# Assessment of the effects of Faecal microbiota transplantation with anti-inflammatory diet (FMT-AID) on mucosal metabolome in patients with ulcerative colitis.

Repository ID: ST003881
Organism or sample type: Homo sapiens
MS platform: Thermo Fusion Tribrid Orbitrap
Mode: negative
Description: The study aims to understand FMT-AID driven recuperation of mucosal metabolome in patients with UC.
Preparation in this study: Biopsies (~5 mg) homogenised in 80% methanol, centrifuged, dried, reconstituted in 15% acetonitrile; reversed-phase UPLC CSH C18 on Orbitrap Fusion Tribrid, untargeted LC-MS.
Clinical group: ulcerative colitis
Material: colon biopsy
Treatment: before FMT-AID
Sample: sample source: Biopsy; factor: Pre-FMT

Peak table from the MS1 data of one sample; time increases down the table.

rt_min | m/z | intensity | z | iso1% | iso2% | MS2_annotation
9.67 | 558.335 | 2.8e5 | 1 | 28 | 32 |
9.70 | 130.944 | 1.9e6 | - | - | - |
9.70 | 395.245 | 1.5e6 | 1 | 23 | - | C22H35O6-
9.70 | 450.300 | 1.2e6 | 1 | 23 | 2 | C22H45NO6P-
9.70 | 459.204 | 7.9e5 | 1 | 26 | - |
9.70 | 331.250 | 3.0e5 | - | - | - |
9.70 | 431.222 | 2.8e5 | - | - | - |
9.70 | 449.175 | 2.7e5 | - | - | - |
9.73 | 327.234 | 1.1e7 | 1 | 24 | 3 |
9.73 | 187.134 | 1.5e6 | 1 | 11 | - | C10H19O3-
9.73 | 395.222 | 5.2e5 | 1 | 27 | - |
9.73 | 283.244 | 3.7e5 | 1 | 19 | - |
9.73 | 270.208 | 3.2e5 | - | - | - | C15H28NO3-
9.73 | 227.166 | 2.8e5 | - | - | - |
9.73 | 263.166 | 2.7e5 | - | - | - |
9.76 | 115.921 | 4.0e6 | - | - | - |
9.76 | 507.273 | 2.8e5 | 1 | 28 | - |
9.76 | 231.161 | 2.7e5 | 1 | 10 | - |
9.79 | 435.251 | 1.9e7 | 1 | 27 | 4 | C23H35N2O6-
9.79 | 471.228 | 2.0e6 | 1 | 25 | 31 | C23H36ClN2O6-
9.79 | 513.221 | 1.2e6 | 1 | 31 | 5 |
9.79 | 431.185 | 8.9e5 | 1 | 19 | - |
9.79 | 498.247 | 5.8e5 | - | - | - |
9.79 | 291.161 | 3.6e5 | - | - | - | C17H23O4-
9.79 | 503.239 | 3.1e5 | - | - | - |
9.85 | 480.311 | 3.5e7 | 1 | 26 | 4 |
9.85 | 548.298 | 1.4e6 | 1 | 24 | 4 |
9.85 | 390.241 | 1.1e6 | 1 | 21 | - | C21H32N3O4-
9.85 | 580.236 | 4.9e5 | 1 | 30 | 6 |
9.85 | 134.895 | 3.9e5 | - | - | - |
9.85 | 433.236 | 3.2e5 | - | - | - |
9.88 | 267.114 | 3.2e5 | - | - | - |
9.88 | 488.316 | 3.1e5 | 1 | 29 | - |
9.88 | 303.223 | 2.9e5 | 1 | 30 | - |
9.91 | 497.226 | 6.1e6 | 1 | 35 | - |
9.91 | 533.202 | 3.9e5 | - | - | - |
9.91 | 560.222 | 3.8e5 | - | - | - |
9.91 | 597.151 | 2.8e5 | - | - | - |
9.91 | 303.244 | 2.6e5 | - | - | - |
9.94 | 303.234 | 5.3e7 | 1 | 21 | 2 | C20H31O2-
9.94 | 403.159 | 1.2e6 | 1 | 19 | 2 |
9.94 | 607.475 | 6.4e5 | 1 | 39 | 9 | C40H63O4-
9.94 | 339.210 | 2.7e5 | 1 | 24 | 34 |
9.94 | 319.228 | 2.6e5 | 1 | 19 | - | C20H31O3-
9.97 | 266.104 | 5.0e6 | 1 | 14 | - |
9.97 | 371.221 | 1.8e6 | 1 | 21 | 2 |
9.97 | 439.209 | 2.8e5 | 1 | 21 | - |
10.00 | 277.181 | 1.8e6 | 1 | 17 | - | C17H25O3-
10.00 | 439.136 | 2.6e5 | 1 | 16 | 26 |
10.06 | 115.921 | 3.8e6 | - | - | - |
10.06 | 279.233 | 2.9e6 | 1 | 20 | 2 |
10.06 | 233.155 | 1.6e6 | 1 | 17 | - |
10.06 | 379.159 | 8.1e5 | 1 | 17 | - |
10.09 | 190.929 | 4.1e5 | - | - | - |
10.09 | 225.062 | 3.3e5 | - | - | - | C7H13O8-
10.15 | 116.928 | 2.3e6 | - | - | - |
10.15 | 453.287 | 6.5e5 | 1 | 26 | - | C25H41O7-
10.15 | 343.250 | 4.8e5 | 1 | 18 | - |
10.15 | 596.336 | 4.8e5 | 1 | 31 | - |
10.15 | 407.281 | 4.4e5 | 1 | 21 | - |
10.15 | 313.239 | 3.2e5 | - | - | - |
10.17 | 594.379 | 1.5e6 | 1 | 32 | 5 | LPC 20:1, C28H56NO7P [M+HCOO]-
10.20 | 277.145 | 1.3e6 | 1 | 16 | - |
10.23 | 315.254 | 4.2e5 | 1 | 15 | - | C18H35O4-
10.26 | 506.326 | 3.3e6 | 1 | 28 | 4 |
10.26 | 112.986 | 1.3e6 | - | - | - | C2F3O2-
10.32 | 269.213 | 9.4e5 | 1 | 17 | - | C16H29O3-
10.35 | 115.921 | 3.1e6 | - | - | - |
10.38 | 271.228 | 1.4e6 | 1 | 16 | - | C16H31O3-
10.38 | 481.366 | 7.3e5 | 1 | 28 | - |
10.41 | 747.568 | 1.5e6 | 1 | 43 | - |
10.41 | 295.228 | 7.0e5 | 1 | 16 | - |
10.43 | 250.145 | 1.1e6 | 1 | 14 | - |
10.43 | 291.161 | 3.1e5 | 1 | 18 | - |
10.43 | 371.245 | 3.0e5 | 1 | 18 | - | C20H35O6-
10.46 | 329.249 | 8.5e6 | 1 | 24 | 3 |
10.46 | 276.161 | 1.0e6 | 1 | 18 | - | C16H22NO3-
10.46 | 319.228 | 7.7e5 | 1 | 20 | - | C20H31O3-
10.46 | 397.237 | 3.9e5 | 1 | 21 | - |
10.49 | 498.264 | 8.6e5 | 1 | 25 | - | LPE 20:5, C25H42NO7P [M-H]-
10.55 | 554.480 | 6.3e5 | 1 | 34 | 6 |
10.55 | 450.264 | 5.6e5 | 1 | 20 | - | LPE 16:1, C21H42NO7P [M-H]-
10.58 | 297.244 | 7.7e5 | 1 | 18 | - |
10.58 | 760.560 | 4.6e5 | 1 | 39 | 11 | C41H78NO11-
10.58 | 524.300 | 4.1e5 | 1 | 24 | - | LPS 18:0, C24H48NO9P [M-H]-
10.58 | 776.547 | 3.2e5 | 1 | 48 | 13 |
10.58 | 522.285 | 2.8e5 | 1 | 24 | - | LPS 18:1, C24H46NO9P [M-H]-
10.61 | 437.292 | 7.7e5 | 1 | 27 | 3 | C25H41O6-
10.61 | 347.172 | 7.5e5 | 1 | 12 | - |
10.64 | 391.287 | 6.4e5 | 1 | 23 | - |
10.67 | 464.316 | 1.4e7 | 1 | 26 | 4 | C23H47NO6P-
10.67 | 115.921 | 4.2e6 | - | - | - |
10.67 | 532.303 | 6.4e5 | 1 | 25 | - |
10.67 | 538.316 | 3.7e5 | 1 | 25 | - |
10.67 | 551.387 | 2.8e5 | 1 | 32 | - | Antioxidant 1024, C34H52N2O4 [M-H]-
10.69 | 588.332 | 4.2e5 | 1 | 31 | - | LPC 20:4, C28H50NO7P [M+HCOO]-
10.72 | 305.249 | 1.1e7 | 1 | 21 | 2 |
10.72 | 100.934 | 2.5e6 | - | - | - |
10.72 | 524.279 | 8.1e5 | 1 | 26 | - | LPE 22:6, C27H44NO7P [M-H]-
10.72 | 304.123 | 2.9e5 | - | - | - | C13H22NO5S-
10.72 | 447.334 | 2.7e5 | 1 | 25 | - |
10.72 | 373.237 | 2.7e5 | 1 | 21 | - |
10.75 | 500.279 | 7.2e6 | 1 | 28 | 4 |
10.75 | 255.233 | 3.0e6 | 1 | 17 | 1 |
10.75 | 476.279 | 2.6e6 | 1 | 25 | 3 | C23H44NO7P [M-H]-
10.75 | 355.159 | 1.1e6 | 1 | 13 | 2 |
10.75 | 568.267 | 3.5e5 | 1 | 30 | - |
10.78 | 329.249 | 9.1e6 | 1 | 24 | 3 | C22H33O2-
10.78 | 375.240 | 1.1e6 | 1 | 19 | 2 | C19H35O7-
10.78 | 397.237 | 4.2e5 | 1 | 25 | - |
10.81 | 297.244 | 6.8e5 | - | - | - |
10.81 | 711.424 | 5.5e5 | 1 | 42 | 10 |
10.81 | 299.223 | 3.1e5 | 1 | 13 | - |
10.81 | 435.251 | 2.8e5 | 1 | 20 | - | C23H35N2O6-
10.84 | 564.332 | 1.3e6 | 1 | 29 | - | LPC 18:2, C26H50NO7P [M+HCOO]-
10.84 | 529.282 | 5.3e5 | 1 | 30 | - |
10.87 | 115.921 | 7.7e6 | - | - | - |
10.87 | 299.260 | 1.6e6 | 1 | 20 | 1 |
10.90 | 668.458 | 2.3e6 | 1 | 47 | 10 |
10.90 | 526.295 | 1.1e6 | 1 | 28 | - | LPE 22:5, C27H46NO7P [M-H]-
10.93 | 100.934 | 3.3e6 | - | - | - |
10.93 | 599.502 | 2.3e6 | 1 | 35 | 6 | C34H67N2O6-
10.93 | 666.442 | 6.9e5 | 1 | 43 | - |
10.93 | 654.442 | 3.6e5 | 1 | 43 | 10 |
10.96 | 116.928 | 4.2e6 | - | - | - |
10.96 | 582.511 | 3.5e6 | 1 | 38 | 7 |
10.96 | 572.483 | 2.5e6 | 1 | 36 | 27 |
10.96 | 502.295 | 1.1e6 | 1 | 25 | - |
10.96 | 597.486 | 8.6e5 | 1 | 29 | - |
10.96 | 466.331 | 7.4e5 | 1 | 23 | - |
10.98 | 305.249 | 3.8e6 | 1 | 22 | 2 | C20H33O2-
10.98 | 490.331 | 1.2e6 | 1 | 26 | 4 | C25H49NO6P-
10.98 | 570.467 | 9.3e5 | 1 | 46 | 22 |
10.98 | 383.190 | 9.3e5 | 1 | 18 | - |
10.98 | 405.175 | 6.3e5 | 1 | 19 | - |
10.98 | 373.237 | 5.2e5 | 1 | 17 | - |
10.98 | 585.486 | 4.6e5 | 1 | 31 | 6 |
10.98 | 558.467 | 4.5e5 | 1 | 37 | 31 |
10.98 | 617.418 | 4.3e5 | 1 | 34 | 8 |
11.01 | 115.921 | 1.1e7 | - | - | - |
11.01 | 130.944 | 5.4e6 | - | - | - |
11.01 | 580.496 | 1.5e6 | 1 | 38 | - |
11.01 | 568.496 | 8.6e5 | 1 | 33 | 5 | C33H65NO3 [M+HCOO]-
11.01 | 744.565 | 5.8e5 | 1 | 46 | 11 | C41H78NO10-
11.01 | 283.265 | 2.5e5 | 1 | 15 | - |
11.04 | 495.310 | 6.8e6 | 1 | 27 | 4 |
11.04 | 485.281 | 1.9e6 | 1 | 24 | 29 |
11.04 | 512.300 | 1.7e6 | 1 | 23 | 4 | C23H47NO9P-
11.04 | 581.257 | 7.5e5 | 1 | 30 | 5 |
11.07 | 540.332 | 3.2e6 | 1 | 28 | 4 |
11.07 | 731.561 | 2.8e5 | 1 | 43 | - |
11.10 | 452.279 | 1.5e7 | 1 | 23 | 3 | LPE 16:0, C21H44NO7P [M-H]-
11.10 | 478.295 | 1.2e7 | 1 | 26 | 4 |
11.10 | 422.269 | 2.9e5 | 1 | 21 | - | C20H41NO6P-
11.13 | 281.249 | 7.0e6 | 1 | 19 | 1 |
11.13 | 381.175 | 4.1e6 | 1 | 26 | 3 |
11.13 | 355.265 | 3.3e5 | 1 | 24 | - |
11.13 | 327.255 | 3.1e5 | - | - | - |
11.16 | 349.237 | 1.0e6 | 1 | 20 | - |
11.16 | 460.284 | 6.1e5 | 1 | 22 | - |
11.16 | 588.478 | 4.1e5 | 1 | 34 | 25 |
11.16 | 529.282 | 3.7e5 | 1 | 26 | - |
11.19 | 115.921 | 1.3e7 | - | - | - |
11.19 | 116.928 | 5.2e6 | - | - | - |
11.19 | 598.506 | 6.0e5 | - | - | - |
11.19 | 393.278 | 5.4e5 | 1 | 21 | 30 |
11.19 | 681.298 | 3.8e5 | 1 | 40 | - |
11.19 | 403.307 | 2.6e5 | 1 | 23 | - |
11.19 | 478.330 | 2.5e5 | - | - | - |
11.22 | 695.429 | 8.7e6 | 1 | 45 | 10 | C40H59N2O8-
11.22 | 528.310 | 1.6e6 | 1 | 27 | 4 | LPE 22:4, C27H48NO7P [M-H]-
11.22 | 731.406 | 1.2e6 | 1 | 40 | 25 |
11.22 | 758.425 | 5.3e5 | 1 | 41 | 9 |
11.25 | 566.347 | 1.9e6 | 1 | 29 | - | LPC 18:1, C26H52NO7P [M+HCOO]-
11.25 | 693.413 | 1.7e6 | 1 | 39 | - | C40H57N2O8-
11.28 | 478.295 | 1.7e7 | 1 | 27 | 4 | LPE 18:1, C23H46NO7P [M-H]-
11.28 | 116.928 | 6.3e6 | 1 | 12 | 3 |
11.28 | 546.282 | 4.2e5 | 1 | 23 | - | C24H46NNaO9P-
11.30 | 361.216 | 4.0e5 | 1 | 14 | 22 |
11.30 | 114.934 | 3.2e5 | - | - | - |
11.33 | 115.921 | 1.6e7 | - | - | - |
11.33 | 331.265 | 1.5e7 | 1 | 25 | 2 | C22H35O2-
11.33 | 431.190 | 2.9e6 | 1 | 31 | 3 |
11.33 | 399.252 | 1.9e6 | 1 | 24 | 2 |
11.33 | 663.538 | 3.1e5 | 1 | 48 | - | C44H71O4-
11.33 | 416.243 | 2.9e5 | 1 | 22 | - |
11.36 | 311.169 | 6.4e6 | 1 | 18 | 4 | C17H27O3S-
11.36 | 297.153 | 6.3e6 | 1 | 16 | 4 | C16H25O3S-
11.36 | 116.928 | 6.3e6 | 1 | 12 | 3 |
11.36 | 325.185 | 2.6e6 | 1 | 18 | 4 | C18H29O3S-
11.36 | 265.148 | 1.2e6 | 1 | 11 | 4 | C12H26O4S [M-H]-
11.39 | 130.944 | 7.8e6 | - | - | - |
11.39 | 339.200 | 8.4e5 | 1 | 18 | 4 |
11.42 | 436.284 | 2.8e7 | 1 | 23 | 3 | C21H43NO6P-
11.42 | 100.933 | 6.2e6 | - | - | - |
11.42 | 132.923 | 1.8e6 | - | - | - |
11.42 | 113.926 | 8.2e5 | - | - | - |
11.42 | 504.272 | 6.5e5 | 1 | 19 | - |
11.45 | 301.218 | 6.2e6 | 1 | 21 | 2 |
11.45 | 400.344 | 2.2e6 | 1 | 25 | 3 |
